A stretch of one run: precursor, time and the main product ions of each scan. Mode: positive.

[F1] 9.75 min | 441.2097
mass/charge  RA
115.075  38
121.063  44
123.042  143
123.080  35
137.058  99
181.084  45
202.078  999
203.081  183
311.147  58
441.209  138

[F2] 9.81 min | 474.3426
mass/charge  RA
72.044  43
97.065  45
118.050  227
123.081  47
149.843  33
202.078  999
203.083  105

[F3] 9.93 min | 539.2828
mass/charge  RA
58.912  34
69.070  36
123.042  75
137.057  46
181.083  39
186.884  36
202.078  999
203.081  169
535.493  33
539.278  186

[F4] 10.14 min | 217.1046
mass/charge  RA
119.085  19
147.117  23
159.117  41
161.132  18
171.117  24
175.112  36
189.128  25
202.078  575
203.082  89
217.105  999

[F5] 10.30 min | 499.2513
mass/charge  RA
97.065  44
123.042  138
123.081  45
181.084  71
202.078  999
203.084  177
235.130  43
267.121  43
309.167  55
499.251  79

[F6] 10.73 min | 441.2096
mass/charge  RA
123.042  153
123.081  42
137.057  61
181.083  45
202.078  999
203.082  138
237.110  56
251.126  45
311.147  56
441.210  241

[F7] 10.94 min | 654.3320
mass/charge  RA
123.041  60
149.897  31
202.078  999
203.083  161
484.116  37
526.185  50
581.248  34
582.245  142
638.309  338

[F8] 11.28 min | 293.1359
mass/charge  RA
121.101  39
123.080  73
123.117  40
179.068  54
202.078  999
203.081  153
233.115  37
235.094  160
235.131  64
293.136  868

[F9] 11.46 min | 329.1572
mass/charge  RA
113.059  52
123.042  78
137.057  140
181.084  76
183.063  144
197.079  105
202.078  999
203.081  132
255.120  222
329.157  879

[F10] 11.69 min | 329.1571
mass/charge  RA
97.065  49
123.042  77
137.057  101
179.009  42
183.063  142
197.078  104
202.078  999
203.082  187
255.121  224
329.156  788

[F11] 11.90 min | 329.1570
mass/charge  RA
123.042  110
137.057  202
137.096  48
181.083  59
183.063  171
197.079  105
202.078  999
203.082  126
255.120  252
329.157  964

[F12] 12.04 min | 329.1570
mass/charge  RA
123.042  75
137.057  118
181.084  45
183.063  123
197.079  78
202.078  999
203.083  114
239.088  33
255.120  213
329.156  614

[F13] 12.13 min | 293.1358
mass/charge  RA
123.042  42
123.080  46
163.073  40
179.068  53
202.078  818
203.081  123
233.114  50
235.094  174
235.130  67
293.136  999

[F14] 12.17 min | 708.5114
mass/charge  RA
202.078  574
203.082  91
383.142  69
439.204  293
495.266  886
551.328  543
551.380  40
607.390  449
663.454  999
708.513  59

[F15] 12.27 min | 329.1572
mass/charge  RA
123.042  139
137.057  149
138.065  54
181.083  95
183.063  141
197.079  154
202.078  999
203.081  202
255.120  283
329.156  989

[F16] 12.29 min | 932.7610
mass/charge  RA
118.897  40
202.078  999
203.081  183
224.939  37
270.316  834
352.705  39
440.821  46
823.232  44

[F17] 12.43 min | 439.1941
mass/charge  RA
123.042  115
123.080  46
193.084  70
202.078  999
203.081  133
237.109  54
267.120  87
295.153  48
379.208  48
439.194  226

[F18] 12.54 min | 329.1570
mass/charge  RA
107.967  41
123.042  80
137.057  163
181.084  76
183.063  133
197.078  95
202.078  999
203.080  151
255.120  230
329.157  890

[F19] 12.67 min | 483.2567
mass/charge  RA
123.042  97
137.057  75
181.084  61
195.100  50
202.078  999
203.081  170
209.115  48
237.110  87
295.151  66
483.256  338

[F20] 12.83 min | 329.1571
mass/charge  RA
80.023  48
123.042  106
123.080  41
137.057  78
183.063  146
197.078  91
202.078  999
203.082  133
255.120  174
329.157  838

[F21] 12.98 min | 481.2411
mass/charge  RA
123.042  173
202.078  999
203.081  215
209.079  50
237.110  102
251.125  51
293.136  114
293.172  53
421.254  64
481.241  433

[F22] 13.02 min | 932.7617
mass/charge  RA
151.073  31
202.078  999
203.083  105
270.315  357
442.242  40
496.286  37

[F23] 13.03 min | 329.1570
mass/charge  RA
97.065  47
123.041  104
137.057  176
181.083  69
183.063  121
197.078  100
202.078  977
203.081  143
255.120  259
329.156  999

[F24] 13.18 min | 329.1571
mass/charge  RA
97.065  50
123.042  104
137.057  142
181.083  101
183.063  162
197.078  94
202.078  999
203.081  126
255.120  211
329.156  962

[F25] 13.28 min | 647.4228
mass/charge  RA
71.936  45
202.078  467
203.081  76
367.111  21
403.202  22
423.172  128
479.235  265
535.297  467
591.360  483
647.422  999

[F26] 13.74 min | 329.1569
mass/charge  RA
123.042  107
137.057  136
138.065  42
181.084  70
183.063  147
197.078  97
202.078  999
203.083  142
255.120  235
329.156  757

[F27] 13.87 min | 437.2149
mass/charge  RA
109.101  66
137.057  37
202.078  999
203.081  165
209.078  58
235.093  37
251.126  41
293.138  33
377.193  45
437.215  471

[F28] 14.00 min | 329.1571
mass/charge  RA
123.041  122
123.080  46
137.057  119
181.084  68
183.063  172
197.078  128
202.078  999
203.081  172
255.121  235
329.156  989

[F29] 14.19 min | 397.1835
mass/charge  RA
90.977  66
109.065  31
151.009  30
202.078  999
203.081  153
256.884  62
264.873  41
267.120  37
287.887  31
397.185  96

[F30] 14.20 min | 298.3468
mass/charge  RA
202.078  999
203.082  162
233.925  260
234.922  105
251.885  155
251.938  169
252.933  100
256.941  135
274.900  156
298.347  957

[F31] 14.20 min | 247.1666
mass/charge  RA
124.087  999
155.975  73
202.078  998
203.082  145
208.883  118
223.931  89
224.928  295
226.894  225
231.899  70
247.168  77

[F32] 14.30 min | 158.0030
mass/charge  RA
78.997  34
97.008  123
106.992  343
125.003  999
130.008  95
148.019  248
158.003  130

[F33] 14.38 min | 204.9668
mass/charge  RA
113.964  433
114.971  502
131.974  219
132.982  213
137.988  49
154.990  173
176.972  541
194.983  299
202.078  999
203.085  170

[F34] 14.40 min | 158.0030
mass/charge  RA
78.997  36
97.008  110
106.992  319
125.003  999
130.008  68
148.019  177
158.003  111

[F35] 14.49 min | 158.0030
mass/charge  RA
78.997  30
97.008  113
106.992  304
125.003  999
130.008  63
148.019  154
158.003  113

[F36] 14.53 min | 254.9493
mass/charge  RA
111.044  49
121.966  128
123.964  147
128.865  124
187.902  204
195.138  47
202.078  999
203.085  132
213.923  58
231.891  217

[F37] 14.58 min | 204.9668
mass/charge  RA
113.964  98
114.971  372
117.919  36
132.982  152
137.987  36
154.990  64
176.972  380
194.982  208
202.078  999
203.085  202

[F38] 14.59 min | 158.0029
mass/charge  RA
78.997  39
97.008  112
106.992  349
125.003  999
130.008  51
148.018  108
158.003  115

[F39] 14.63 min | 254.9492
mass/charge  RA
121.966  149
123.964  218
128.865  86
187.902  232
195.138  54
202.078  999
203.084  166
208.875  54
213.922  83
231.891  412

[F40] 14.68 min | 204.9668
mass/charge  RA
114.972  242
132.982  95
163.940  33
176.972  181
194.983  113
202.078  999
203.084  215

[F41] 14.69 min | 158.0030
mass/charge  RA
78.997  40
97.008  106
106.992  318
125.002  999
130.008  39
148.019  87
158.003  121

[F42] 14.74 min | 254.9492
mass/charge  RA
121.966  182
123.964  194
128.865  135
187.902  156
195.138  66
202.078  999
203.086  192
213.923  105
231.891  262
254.950  53

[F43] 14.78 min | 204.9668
mass/charge  RA
114.971  179
121.101  35
132.982  88
163.112  38
163.940  37
176.972  200
194.983  100
202.078  999
203.084  167

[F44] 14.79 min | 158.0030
mass/charge  RA
78.997  33
97.008  95
106.992  290
125.002  999
148.018  60
158.003  115

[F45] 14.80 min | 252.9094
mass/charge  RA
121.966  242
123.081  52
126.867  107
144.982  94
162.888  33
185.903  203
202.078  999
203.083  206
206.878  33
229.894  276

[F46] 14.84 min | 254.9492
mass/charge  RA
111.044  52
121.966  121
123.965  139
128.865  122
187.902  196
195.138  93
202.078  999
203.085  222
213.922  143
231.891  216

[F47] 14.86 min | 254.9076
mass/charge  RA
121.966  168
123.964  77
128.865  86
187.902  194
195.138  48
202.078  999
203.084  144
213.923  115
231.892  283
254.908  53

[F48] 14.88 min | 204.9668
mass/charge  RA
114.972  155
132.982  55
159.117  30
176.972  104
194.982  61
202.078  999
203.084  181

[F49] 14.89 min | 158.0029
mass/charge  RA
78.997  31
97.008  92
106.992  305
125.003  999
148.019  46
158.003  111

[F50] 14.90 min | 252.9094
mass/charge  RA
121.966  159
123.080  37
126.867  58
144.982  48
185.904  146
202.078  999
203.084  190
229.893  189
235.132  35

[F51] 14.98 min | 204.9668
mass/charge  RA
114.972  94
132.982  32
176.972  126
194.983  77
202.078  999
203.085  228

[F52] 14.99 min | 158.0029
mass/charge  RA
78.997  33
97.008  104
106.992  299
125.002  999
148.019  37
158.003  87

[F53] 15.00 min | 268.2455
mass/charge  RA
73.047  47
77.042  42
91.057  84
93.037  67
105.073  45
136.062  40
202.078  999
203.085  160
244.921  33
245.230  131

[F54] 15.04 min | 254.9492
mass/charge  RA
121.966  91
123.081  43
123.965  72
128.865  55
187.902  133
195.138  35
202.078  999
203.085  164
213.923  113
231.892  210

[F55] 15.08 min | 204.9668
mass/charge  RA
114.972  153
145.101  37
159.117  43
163.111  33
176.972  91
194.983  59
197.793  30
202.078  999
203.086  213

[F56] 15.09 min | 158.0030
mass/charge  RA
78.997  35
97.008  132
106.992  305
125.003  999
148.019  41
158.003  115

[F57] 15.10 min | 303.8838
mass/charge  RA
202.078  999
203.085  173
208.883  156
226.894  310
280.868  162

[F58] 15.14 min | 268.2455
mass/charge  RA
73.047  45
75.026  49
77.042  67
91.057  131
93.037  110
105.073  53
136.062  112
202.078  999
203.086  244
245.229  139

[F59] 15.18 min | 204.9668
mass/charge  RA
68.024  32
102.864  32
114.971  47
132.982  36
159.117  55
163.113  34
176.972  44
194.983  42
202.078  999
203.084  215

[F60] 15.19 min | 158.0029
mass/charge  RA
78.997  36
97.008  116
106.992  316
125.003  999
148.018  33
158.003  107

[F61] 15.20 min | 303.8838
mass/charge  RA
60.047  34
106.993  32
114.143  31
119.863  31
193.966  36
202.078  999
203.084  214
208.883  205
226.894  275
280.868  230

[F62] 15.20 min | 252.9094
mass/charge  RA
81.070  41
121.966  233
123.080  39
126.867  97
144.982  64
153.091  38
185.903  151
202.078  999
203.085  230
229.893  266

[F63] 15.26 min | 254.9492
mass/charge  RA
121.966  119
123.964  110
128.865  122
187.901  157
195.138  49
202.078  999
203.086  215
213.923  66
231.891  218
231.933  38

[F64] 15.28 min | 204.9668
mass/charge  RA
114.971  55
121.102  33
176.972  69
202.078  999
203.085  218

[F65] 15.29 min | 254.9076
mass/charge  RA
121.966  106
123.965  139
128.865  56
187.902  133
202.078  999
203.084  243
208.876  49
213.922  89
231.892  326
231.933  48

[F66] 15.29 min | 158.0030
mass/charge  RA
78.997  36
97.008  116
106.992  283
125.003  999
148.018  31
158.003  91

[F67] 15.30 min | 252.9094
mass/charge  RA
121.966  215
123.080  36
126.866  70
144.982  49
185.904  156
193.123  49
202.078  999
203.085  221
206.877  46
229.893  258

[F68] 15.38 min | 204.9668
mass/charge  RA
77.973  31
132.982  31
145.101  36
176.972  46
194.983  32
202.078  999
203.084  194

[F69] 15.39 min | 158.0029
mass/charge  RA
97.008  107
106.992  302
125.003  999
148.019  38
158.003  101

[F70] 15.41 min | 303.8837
mass/charge  RA
155.073  32
202.078  999
203.086  257
208.883  168
226.894  307
280.869  142

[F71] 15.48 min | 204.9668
mass/charge  RA
92.884  33
114.972  42
145.102  37
176.972  42
202.078  999
203.084  211

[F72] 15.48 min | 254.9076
mass/charge  RA
121.966  159
123.964  115
128.865  91
146.980  38
187.902  131
202.078  999
203.086  220
213.922  97
231.891  266
234.000  38

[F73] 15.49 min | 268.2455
mass/charge  RA
73.047  45
75.026  45
77.042  55
91.057  83
93.037  86
105.073  44
136.062  58
202.078  999
203.085  177
245.230  128

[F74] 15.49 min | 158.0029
mass/charge  RA
78.997  35
97.008  97
106.992  281
125.003  999
148.019  34
158.003  101

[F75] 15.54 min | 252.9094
mass/charge  RA
121.966  300
123.081  60
126.867  85
144.983  82
185.895  40
185.904  201
202.078  999
203.086  256
206.877  57
229.893  308

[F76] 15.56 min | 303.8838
mass/charge  RA
121.940  32
202.078  999
203.083  166
208.883  168
226.894  359
246.024  34
280.868  183

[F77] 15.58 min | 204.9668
mass/charge  RA
187.112  30
202.078  999
203.085  207

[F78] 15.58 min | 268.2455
mass/charge  RA
77.042  34
91.057  90
93.037  79
105.073  40
136.062  49
202.078  999
203.085  224
245.229  152

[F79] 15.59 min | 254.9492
mass/charge  RA
59.035  32
121.966  133
123.964  105
128.865  83
187.902  199
201.986  33
202.078  999
203.084  251
213.923  101
231.891  274

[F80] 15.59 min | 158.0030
mass/charge  RA
78.997  36
97.008  98
106.992  285
125.003  999
148.019  39
158.003  93

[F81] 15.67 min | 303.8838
mass/charge  RA
56.017  33
125.020  38
152.180  39
180.860  32
197.045  32
202.078  999
203.085  255
208.883  255
226.894  383
280.867  244

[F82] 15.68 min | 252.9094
mass/charge  RA
121.966  245
126.867  65
144.982  49
152.171  52
185.903  166
195.101  36
202.078  999
203.084  187
206.878  51
229.893  262

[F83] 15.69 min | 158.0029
mass/charge  RA
78.997  33
97.008  118
106.992  292
125.002  999
158.003  90

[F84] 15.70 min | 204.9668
mass/charge  RA
47.915  38
114.972  64
163.112  49
176.972  72
202.078  999
203.085  182

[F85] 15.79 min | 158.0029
mass/charge  RA
78.997  38
97.008  96
106.992  310
125.003  999
158.003  91

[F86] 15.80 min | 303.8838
mass/charge  RA
60.899  33
139.082  35
202.078  999
203.085  203
208.883  249
226.893  384
280.867  216
280.904  32

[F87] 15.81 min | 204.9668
mass/charge  RA
107.848  32
131.086  38
132.110  31
163.112  48
202.078  999
203.085  218

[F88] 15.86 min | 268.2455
mass/charge  RA
73.047  39
77.042  42
91.058  89
93.037  72
97.101  31
184.081  33
202.078  999
203.083  169
245.230  101
268.245  36

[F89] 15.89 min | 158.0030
mass/charge  RA
78.997  31
97.008  111
106.992  315
125.003  999
158.003  105

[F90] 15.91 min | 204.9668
mass/charge  RA
163.112  52
202.078  999
203.084  206

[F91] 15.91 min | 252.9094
mass/charge  RA
121.966  254
123.081  43
126.866  63
144.982  78
185.904  140
202.078  999
203.084  218
208.984  34
229.893  190
235.169  35

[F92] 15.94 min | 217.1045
mass/charge  RA
121.101  35
153.011  31
155.070  35
173.081  43
202.078  999
203.084  219
217.105  551

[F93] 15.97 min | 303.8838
mass/charge  RA
152.163  34
202.078  999
203.085  209
208.883  151
226.894  159
280.867  145

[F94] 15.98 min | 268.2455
mass/charge  RA
59.031  40
91.057  89
93.037  66
105.073  63
136.062  34
147.120  34
202.078  999
203.085  216
221.905  35
245.230  105

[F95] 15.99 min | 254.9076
mass/charge  RA
121.966  76
123.080  39
123.965  55
128.865  37
187.902  101
195.138  77
202.078  999
203.083  133
213.923  73
231.891  136

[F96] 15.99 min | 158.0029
mass/charge  RA
78.997  31
97.008  101
106.992  303
125.002  999
158.003  100

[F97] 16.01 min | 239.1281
mass/charge  RA
89.060  33
123.081  87
179.107  46
195.064  31
202.078  999
203.084  149
203.107  31
215.921  38
221.117  46
239.128  181

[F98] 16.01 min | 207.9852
mass/charge  RA
78.090  32
174.985  80
184.969  782
202.078  999
203.084  226
207.985  109

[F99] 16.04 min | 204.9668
mass/charge  RA
60.965  31
132.982  31
145.101  33
152.169  32
202.078  999
203.085  217

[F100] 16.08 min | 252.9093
mass/charge  RA
109.102  32
115.075  35
121.966  202
126.867  79
185.904  166
202.078  999
203.085  261
206.878  56
229.893  150
235.170  33

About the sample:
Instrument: Orbitrap Exploris 480
Method: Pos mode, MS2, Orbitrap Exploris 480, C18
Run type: pooled QC
Dataset: DOM Interlab Ring Trial LCMS - Lab 26
